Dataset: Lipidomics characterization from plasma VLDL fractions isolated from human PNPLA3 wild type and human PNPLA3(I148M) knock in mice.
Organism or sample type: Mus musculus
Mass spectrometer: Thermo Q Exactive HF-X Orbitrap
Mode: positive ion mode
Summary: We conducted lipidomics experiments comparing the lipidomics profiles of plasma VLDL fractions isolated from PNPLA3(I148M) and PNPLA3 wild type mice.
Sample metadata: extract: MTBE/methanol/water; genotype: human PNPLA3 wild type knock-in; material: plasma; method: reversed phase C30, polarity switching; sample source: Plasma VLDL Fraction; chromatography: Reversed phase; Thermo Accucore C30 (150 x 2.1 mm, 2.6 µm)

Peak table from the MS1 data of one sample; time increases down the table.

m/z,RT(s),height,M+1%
1154.153,1381,2.6e5,-
204.160,1381,1.9e5,-
815.717,1381,1.7e5,-
729.760,1381,1.6e5,-
281.159,1382,2.4e5,-
220.106,1382,1.9e5,-
243.019,1382,1.4e5,-
908.864,1383,3.9e5,77
235.118,1384,1.4e5,-
791.690,1385,1.9e5,-
960.897,1385,1.9e5,-
249.133,1385,1.9e5,-
466.376,1385,1.7e5,-
752.637,1385,1.4e5,-
329.245,1385,1.3e5,-
1182.184,1385,2.0e5,-
224.948,1385,1.5e5,-
381.150,1386,3.0e5,-
773.786,1386,1.8e5,-
271.176,1386,1.6e5,-
494.477,1386,1.6e5,-
918.886,1387,3.9e5,76
740.702,1387,1.8e5,-
990.866,1387,1.7e5,-
801.818,1387,1.6e5,-
263.112,1387,1.5e5,-
549.482,1387,1.5e5,-
329.157,1387,1.5e5,-
686.440,1387,1.4e5,-
228.146,1387,1.4e5,-
364.305,1387,1.2e5,-
374.303,1388,4.9e5,-
413.266,1388,4.6e5,-
390.298,1388,2.7e5,-
444.324,1388,2.3e5,-
245.136,1388,1.9e5,-
224.150,1388,1.7e5,-
407.335,1388,1.6e5,-
229.105,1388,1.6e5,-
222.171,1388,1.5e5,-
313.198,1388,1.4e5,-
270.156,1388,1.4e5,-
440.314,1388,1.4e5,-
325.260,1388,1.2e5,-
573.901,1389,3.0e5,-
908.974,1389,2.2e5,-
694.690,1389,1.6e5,-
217.120,1389,1.6e5,-
723.523,1389,1.4e5,-
373.183,1390,1.9e5,-
571.462,1390,1.9e5,-
311.183,1390,1.5e5,-
254.161,1390,1.4e5,-
561.573,1390,1.3e5,-
201.160,1391,3.0e5,-
518.260,1391,2.1e5,-
249.156,1391,1.7e5,-
204.124,1391,1.7e5,-
339.178,1391,1.5e5,-
222.135,1391,1.4e5,-
785.689,1392,3.3e5,-
944.902,1392,1.9e5,-
240.153,1392,1.6e5,-
1100.094,1392,1.6e5,-
420.332,1392,1.4e5,-
205.075,1392,1.4e5,-
230.175,1392,1.2e5,-
275.147,1393,1.5e5,-
273.131,1393,1.3e5,-
787.689,1393,2.7e5,-
365.192,1393,1.9e5,-
876.760,1393,1.2e5,-
668.618,1394,2.0e5,-
453.326,1394,1.8e5,-
268.140,1395,1.9e5,-
1040.046,1395,1.7e5,-
798.721,1395,1.5e5,-
272.186,1395,1.3e5,-
249.096,1395,1.2e5,-
258.156,1396,2.2e5,-
301.126,1396,1.9e5,-
214.217,1396,1.8e5,-
419.315,1396,1.7e5,-
757.693,1396,1.7e5,-
453.398,1396,1.6e5,-
311.208,1396,1.6e5,-
302.234,1396,1.2e5,-
524.367,1397,2.1e5,-
337.160,1397,2.0e5,-
264.181,1397,1.6e5,-
209.165,1397,1.3e5,-
483.272,1398,2.3e5,-
269.211,1398,1.4e5,-
866.854,1399,4.1e5,66
918.886,1399,2.0e5,66
284.197,1399,1.4e5,-
311.183,1400,1.6e5,-
1182.185,1400,1.6e5,-
477.478,1401,1.9e5,-
327.178,1401,1.9e5,-
815.717,1401,1.6e5,-
365.155,1401,1.5e5,-
535.503,1401,1.2e5,-
277.202,1402,1.4e5,-
309.153,1402,1.3e5,-
443.183,1403,4.6e5,-
211.097,1403,1.8e5,-
335.219,1403,1.6e5,-
251.125,1404,1.8e5,-
224.947,1404,1.6e5,-
421.365,1404,1.5e5,-
325.260,1404,1.3e5,-
466.376,1405,1.9e5,-
669.628,1405,1.8e5,-
321.264,1405,1.8e5,-
252.145,1405,1.1e5,-
990.867,1406,2.1e5,-
1183.187,1406,1.9e5,-
252.181,1406,1.5e5,-
313.996,1406,1.5e5,-
295.151,1406,1.2e5,-
243.157,1406,2.0e5,-
420.332,1406,1.6e5,-
407.335,1407,2.2e5,-
213.171,1407,1.8e5,-
214.180,1407,1.7e5,-
212.159,1407,1.6e5,-
281.160,1410,2.1e5,-
1068.076,1410,1.9e5,-
276.157,1410,1.4e5,-
730.659,1411,1.8e5,-
494.478,1411,1.6e5,-
409.312,1412,4.4e5,-
344.176,1412,3.7e5,-
275.147,1412,1.9e5,-
686.440,1412,1.8e5,-
357.152,1412,1.3e5,-
272.155,1413,3.4e5,-
388.254,1413,2.9e5,-
787.688,1413,2.2e5,-
261.196,1413,1.8e5,-
419.315,1413,1.8e5,-
859.762,1413,1.8e5,-
946.917,1413,1.5e5,-
222.172,1413,1.3e5,-
729.760,1413,1.6e5,-
341.230,1413,1.5e5,-
769.693,1414,2.5e5,-
542.427,1414,1.8e5,-
240.153,1414,1.6e5,-
278.160,1414,1.6e5,-
947.917,1415,2.1e5,-
577.570,1415,2.0e5,-
373.183,1415,1.8e5,-
421.365,1415,1.6e5,-
279.158,1415,1.6e5,-
310.112,1416,1.3e5,-
215.079,1417,4.6e5,-
265.127,1417,2.4e5,-
1182.185,1417,1.9e5,-
571.462,1417,1.9e5,-
286.238,1417,1.9e5,-
220.106,1417,1.8e5,-
547.289,1417,1.6e5,-
309.203,1417,1.5e5,-
263.112,1417,1.5e5,-
294.155,1418,2.0e5,-
565.538,1418,1.8e5,-
212.176,1419,1.9e5,-
757.793,1419,1.7e5,-
293.197,1419,1.5e5,-
476.307,1419,1.4e5,-
1007.864,1420,4.3e5,-
294.939,1420,2.2e5,-
499.404,1420,1.4e5,-
227.100,1420,3.8e5,-
938.009,1420,2.1e5,-
218.108,1420,1.9e5,-
283.187,1420,1.9e5,-
444.324,1420,1.8e5,-
384.347,1420,1.8e5,-
343.246,1420,1.5e5,-
229.105,1420,1.5e5,-
908.975,1420,1.4e5,-
561.572,1420,1.4e5,-
341.194,1420,1.3e5,-
577.513,1420,1.2e5,-
339.251,1420,1.1e5,-
920.901,1421,2.9e5,-
309.130,1421,2.4e5,-
228.146,1421,1.7e5,-
761.670,1422,3.4e5,-
235.118,1422,1.7e5,-
535.503,1422,1.7e5,-
264.181,1422,1.6e5,-
214.217,1423,2.0e5,-
1084.075,1423,1.7e5,-
222.135,1425,2.0e5,-
469.394,1425,1.7e5,-
339.178,1425,1.7e5,-
